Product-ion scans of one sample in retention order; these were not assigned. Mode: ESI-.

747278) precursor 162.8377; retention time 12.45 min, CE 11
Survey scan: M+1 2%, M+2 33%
107.0369 30
109.0276 51
114.9820 6
119.0225 45
139.1822 5
142.9613 17
144.9793 11
147.8857 37
162.8348 100

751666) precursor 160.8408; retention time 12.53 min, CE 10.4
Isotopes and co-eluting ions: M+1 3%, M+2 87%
115.0063 17
115.8971 24
118.0323 28
119.0301 18
142.9832 33
160.8403 100

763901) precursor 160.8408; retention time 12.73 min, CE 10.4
115.9924 50
119.0080 27
120.9953 19
160.8387 100

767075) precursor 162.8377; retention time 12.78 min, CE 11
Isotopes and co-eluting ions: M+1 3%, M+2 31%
111.0032 9
116.9714 16
120.9121 11
120.9800 10
121.0068 18
134.0011 7
162.8379 100

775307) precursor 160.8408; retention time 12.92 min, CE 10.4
118.0111 26
119.0042 6
142.9916 33
160.8407 100

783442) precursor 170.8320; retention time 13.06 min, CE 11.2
104.9947 100
112.0330 26
120.9917 81
122.9989 20
124.9340 21
134.8632 30
136.8496 21
136.8634 53
136.9354 68
137.8907 22
144.9919 17
154.9256 19
154.9480 46
170.8319 75

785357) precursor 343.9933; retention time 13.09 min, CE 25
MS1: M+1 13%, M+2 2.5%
141.9608 27
156.9784 40
168.9822 36
183.9947 25
184.9377 27
185.9505 36
200.9703 45
212.0228 100
226.9761 44
227.9812 86
255.9880 26
256.0160 92
300.0040 46
343.9943 25

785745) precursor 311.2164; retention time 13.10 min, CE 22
132.9211 18
181.8432 16
183.0115 63
184.0187 17
249.1803 20
249.2192 100
250.2253 54
274.8813 24
278.8743 17
293.1667 26
293.1888 34
293.2109 76
294.2163 32
295.2266 16

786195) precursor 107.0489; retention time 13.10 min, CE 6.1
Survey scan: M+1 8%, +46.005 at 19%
105.5971 6
107.0256 20
107.0477 100

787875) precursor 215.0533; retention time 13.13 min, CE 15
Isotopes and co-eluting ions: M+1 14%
109.0622 93
111.0317 36
111.0460 43
127.0375 100
128.0467 31
128.9962 62
145.0505 41
145.0640 31
154.0603 33
162.0311 33
196.8711 35
196.9024 50
197.8899 30
198.8998 64

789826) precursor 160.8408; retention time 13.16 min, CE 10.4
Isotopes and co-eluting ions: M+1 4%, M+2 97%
118.0260 23
119.0194 6
119.0346 11
142.9032 13
144.9714 8
160.8423 100

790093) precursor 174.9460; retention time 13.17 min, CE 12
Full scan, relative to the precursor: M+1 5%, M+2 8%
115.0232 46
116.0077 84
129.0381 25
136.9108 30
136.9358 58
138.9187 100
154.9169 49
154.9359 42
155.9459 33
156.9216 71
156.9386 61
158.9214 32
159.0276 84
174.9438 99

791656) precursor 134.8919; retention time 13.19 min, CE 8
100.9238 10
106.9967 11
108.0154 4
134.8951 100

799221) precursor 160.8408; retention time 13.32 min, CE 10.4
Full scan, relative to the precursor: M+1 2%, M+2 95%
118.0258 43
119.0061 10
119.0246 17
160.8375 100

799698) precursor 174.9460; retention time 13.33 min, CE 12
106.9808 30
110.9886 98
112.9894 54
134.9805 41
136.9109 57
136.9255 81
137.9103 100
138.9085 49
138.9352 71
149.0271 19
156.9301 45
157.9524 15
172.9930 31

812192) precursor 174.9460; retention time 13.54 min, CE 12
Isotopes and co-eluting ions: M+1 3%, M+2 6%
102.9766 54
107.0333 19
115.9961 16
119.0536 28
133.0074 41
136.9359 16
138.9327 84
156.9373 100
159.0310 77
160.9820 23
174.9442 66

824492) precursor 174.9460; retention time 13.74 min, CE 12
101.0041 6
101.0184 8
120.0360 24
136.9364 100
138.9182 37
138.9314 32
147.9957 43
156.9182 12
156.9442 79
159.8916 19

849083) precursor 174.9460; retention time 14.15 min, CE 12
101.0073 12
119.0074 15
119.0270 16
132.9959 6
136.9363 100
136.9632 5
137.9202 8
138.9028 15
138.9293 39
154.9516 2
155.9287 19
156.9177 38
156.9423 47

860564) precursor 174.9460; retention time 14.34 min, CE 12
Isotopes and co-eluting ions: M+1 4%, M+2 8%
134.0592 70
136.9148 43
136.9357 100
138.8683 39
138.9323 33
146.1646 20
148.0137 54
154.9211 27
154.9469 24
155.9441 23
156.8996 20
156.9296 17
158.9402 29
174.9460 34

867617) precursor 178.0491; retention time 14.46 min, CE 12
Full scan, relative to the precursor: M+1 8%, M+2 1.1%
121.0522 22
134.0602 76
135.0737 59
139.9259 53
151.0069 22
178.0453 100

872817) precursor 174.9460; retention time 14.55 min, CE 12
100.9864 28
115.0415 38
119.0128 57
120.9991 60
128.9785 39
134.0597 100
134.9743 22
136.9315 71
138.9057 41
138.9338 86
140.9286 22
154.9258 47
156.9257 54
156.9400 47

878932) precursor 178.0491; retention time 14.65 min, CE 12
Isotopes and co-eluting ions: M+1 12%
102.0037 41
106.0272 70
109.0201 26
134.0381 100
134.0560 37
139.9131 15
158.9737 17
160.0423 81

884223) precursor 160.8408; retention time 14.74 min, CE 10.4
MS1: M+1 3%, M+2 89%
118.0302 51
135.0188 100

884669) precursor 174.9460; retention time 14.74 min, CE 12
134.0415 22
134.0597 22
136.9148 12
136.9378 100
137.9388 19
138.9017 21
138.9310 56
139.9053 10
154.9256 18
154.9473 59
156.9314 35
156.9444 34
158.9386 16
174.9458 13

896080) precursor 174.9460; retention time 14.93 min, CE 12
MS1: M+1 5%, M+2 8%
132.9816 14
134.0616 19
134.9743 18
136.9116 44
136.9260 61
137.9346 27
138.9297 100
139.9311 27
140.9111 29
154.9476 66
155.9458 18
156.9209 21
156.9693 22
156.9911 24

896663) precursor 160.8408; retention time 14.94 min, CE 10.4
105.0219 9
118.0337 16
160.8416 100

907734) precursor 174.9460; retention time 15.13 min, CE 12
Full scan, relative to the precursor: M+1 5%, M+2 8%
100.9236 47
101.0072 17
133.0195 16
136.8992 32
136.9364 100
138.9225 47
139.9295 12
148.0166 35
154.9304 29
154.9470 72
155.9498 38
156.9208 36
156.9447 38
160.0071 16

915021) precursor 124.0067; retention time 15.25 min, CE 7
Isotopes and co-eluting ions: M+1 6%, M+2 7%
123.9894 54
124.0046 100

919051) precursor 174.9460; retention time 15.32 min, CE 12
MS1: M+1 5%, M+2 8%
101.0038 28
114.9857 12
132.9872 15
134.0614 31
136.9331 95
138.9273 100
139.9332 29
140.9122 19
154.9283 22
154.9461 78
156.9242 25
156.9404 59
157.9171 26
174.9459 29

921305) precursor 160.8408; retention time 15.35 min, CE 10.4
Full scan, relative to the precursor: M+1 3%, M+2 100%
118.0307 67
119.0004 20
134.9702 10
136.0004 5
160.8420 100

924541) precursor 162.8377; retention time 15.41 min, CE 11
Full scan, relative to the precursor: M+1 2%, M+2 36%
106.9799 100
109.0274 15
116.9726 20
121.0306 56
162.8404 61

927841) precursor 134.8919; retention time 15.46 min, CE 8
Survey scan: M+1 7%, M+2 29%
100.9059 20
100.9220 23
101.9263 9
134.8936 100

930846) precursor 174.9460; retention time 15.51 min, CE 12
100.0299 18
119.0153 7
136.9202 15
136.9364 86
137.9231 27
138.8857 8
138.9273 100
139.9176 14
140.9302 20
145.0251 15
154.9343 20
154.9480 62
156.9431 30
174.9467 42

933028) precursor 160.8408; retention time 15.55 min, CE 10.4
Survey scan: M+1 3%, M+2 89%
103.0013 15
116.9099 11
118.0074 26
118.9922 54
144.8619 10
160.8420 100

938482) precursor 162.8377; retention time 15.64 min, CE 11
119.0194 18
125.0270 10
146.9776 34
162.8372 100

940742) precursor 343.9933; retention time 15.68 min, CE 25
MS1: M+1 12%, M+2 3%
112.9858 18
183.9767 18
184.9412 20
200.9414 19
200.9740 57
201.9421 24
212.0204 47
213.0267 21
226.9764 27
227.9801 57
240.9886 18
255.9872 18
256.0159 100
274.8804 26

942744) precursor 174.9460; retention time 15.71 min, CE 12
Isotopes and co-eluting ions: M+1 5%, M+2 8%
102.9836 6
119.0141 14
128.9841 16
136.9357 100
137.9233 33
138.9310 41
139.9140 7
139.9364 17
148.0048 19
154.9427 15
156.9169 10
156.9350 28
157.9435 6
174.9439 27

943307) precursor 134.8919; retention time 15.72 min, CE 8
101.9254 6
108.0117 14
134.8917 100

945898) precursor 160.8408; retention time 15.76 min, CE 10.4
103.0048 17
111.8644 5
117.0364 32
117.9128 32
118.0111 100
118.0269 60
119.0131 31
133.0315 17
134.0092 14

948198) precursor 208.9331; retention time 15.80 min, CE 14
110.0225 31
110.9965 32
118.0262 24
121.9323 47
136.9370 68
137.9103 27
137.9361 41
152.0483 55
154.9196 25
154.9480 100
155.9462 43
172.9568 33
188.9924 29
190.9920 55

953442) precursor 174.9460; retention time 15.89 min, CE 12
105.0326 10
134.0213 9
136.9037 12
136.9337 100
137.9070 14
137.9360 10
138.9022 8
138.9306 39
141.8892 10
149.0264 34
154.9416 40
156.9173 10
156.9402 21
157.9350 9

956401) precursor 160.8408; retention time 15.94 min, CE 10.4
118.0286 25
119.0277 9
125.8694 8
135.0297 5
160.8426 100

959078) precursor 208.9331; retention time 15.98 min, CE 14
100.9656 33
116.9906 68
129.8663 24
136.9216 84
136.9359 61
154.9204 41
154.9414 100
172.9269 36
172.9537 36
174.9555 58
178.8964 22
180.0813 24
181.0965 25
191.0322 27

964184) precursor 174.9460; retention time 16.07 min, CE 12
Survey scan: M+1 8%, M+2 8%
101.0003 18
101.0137 15
119.0163 12
121.0059 9
121.0261 16
128.9980 8
131.0310 11
132.0654 9
136.9099 30
136.9358 69
138.9320 100
154.9478 44
155.9508 8
156.9418 14

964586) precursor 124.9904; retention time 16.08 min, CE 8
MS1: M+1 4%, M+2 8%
106.9802 16
124.9897 100

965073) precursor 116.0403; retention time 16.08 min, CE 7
100.9164 43
101.9266 100
104.0106 9

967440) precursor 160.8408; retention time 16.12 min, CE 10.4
118.0062 24
118.0232 43
118.9685 6
119.0011 21
120.0070 29
122.0126 23
129.0496 6
133.0195 24
134.9662 15
140.9947 5
160.8400 100

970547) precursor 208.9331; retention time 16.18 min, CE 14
136.9032 34
136.9361 73
136.9651 27
154.9205 26
154.9482 100
154.9728 20
156.9415 30
165.0544 25
165.0910 12
174.9472 29
175.0422 14
188.9492 15
193.0201 13
194.9261 29

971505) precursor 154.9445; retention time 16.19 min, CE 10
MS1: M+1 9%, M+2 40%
116.0261 5
119.8795 2
136.9361 100
137.9276 22
138.9125 21
138.9297 37
139.9248 10
153.0591 12
154.9464 3

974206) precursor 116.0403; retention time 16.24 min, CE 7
100.9024 100

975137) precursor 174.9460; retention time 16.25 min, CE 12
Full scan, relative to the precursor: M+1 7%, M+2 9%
119.0129 30
124.9788 22
130.9098 13
135.0714 16
136.8619 16
136.9296 100
137.9343 15
138.9001 16
138.9294 70
139.9235 27
154.9248 26
154.9444 44
156.9394 48
157.9445 20

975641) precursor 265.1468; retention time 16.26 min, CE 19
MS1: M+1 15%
104.9726 7
134.9864 7
137.9272 7
142.0101 7
147.0063 6
154.9888 10
178.9918 7
187.0825 5
220.9998 7
232.9225 11
240.9894 6
244.9790 5
245.9948 6
265.1463 100

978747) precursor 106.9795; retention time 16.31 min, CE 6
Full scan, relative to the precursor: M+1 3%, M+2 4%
106.9742 100
107.0153 3

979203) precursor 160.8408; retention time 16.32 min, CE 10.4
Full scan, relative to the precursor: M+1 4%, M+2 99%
102.9871 23
106.9787 37
118.0284 66
118.9928 9
119.0298 39
120.0244 5
160.8408 100

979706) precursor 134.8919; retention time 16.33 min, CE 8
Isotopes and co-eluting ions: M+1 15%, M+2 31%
100.9211 14
134.8933 100

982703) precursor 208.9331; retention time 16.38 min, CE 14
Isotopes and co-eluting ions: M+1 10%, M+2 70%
113.0045 15
124.9915 18
136.9196 11
136.9376 26
140.9951 29
142.9867 7
143.0070 9
154.9469 100
156.9401 22
166.9455 9
173.9336 8
177.0515 8
190.9889 12
192.9631 27

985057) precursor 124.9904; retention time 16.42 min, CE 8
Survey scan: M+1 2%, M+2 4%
106.9794 13
108.9801 10
122.9643 10
124.9883 100

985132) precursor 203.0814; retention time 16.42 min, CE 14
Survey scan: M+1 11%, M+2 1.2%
108.0246 22
116.0484 100
118.0408 25
142.0678 59
160.0996 27
203.0828 83

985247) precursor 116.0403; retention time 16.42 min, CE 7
116.0486 100

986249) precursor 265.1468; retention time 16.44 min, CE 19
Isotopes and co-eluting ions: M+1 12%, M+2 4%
134.1503 4
151.0281 6
160.9821 6
178.9942 5
179.0362 6
194.9765 5
198.9966 5
204.1018 6
216.9807 7
218.9823 6
219.8257 4
224.0848 6
229.9765 4
265.1458 100

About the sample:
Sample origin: Homo sapiens
Mass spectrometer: Agilent 6550 QTOF
Study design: Case-control metabolomics of follicular fluid from women undergoing IVF, comparing women with unexplained infertility to controls whose male partners had abnormal semen parameters. Samples were analysed by HILIC and reversed-phase LC-MS/MS in positive and negative modes.
Material: follicular fluid
Method: HILIC negative mode
This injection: sample source: Follicular fluid; fertility status: Control
Project: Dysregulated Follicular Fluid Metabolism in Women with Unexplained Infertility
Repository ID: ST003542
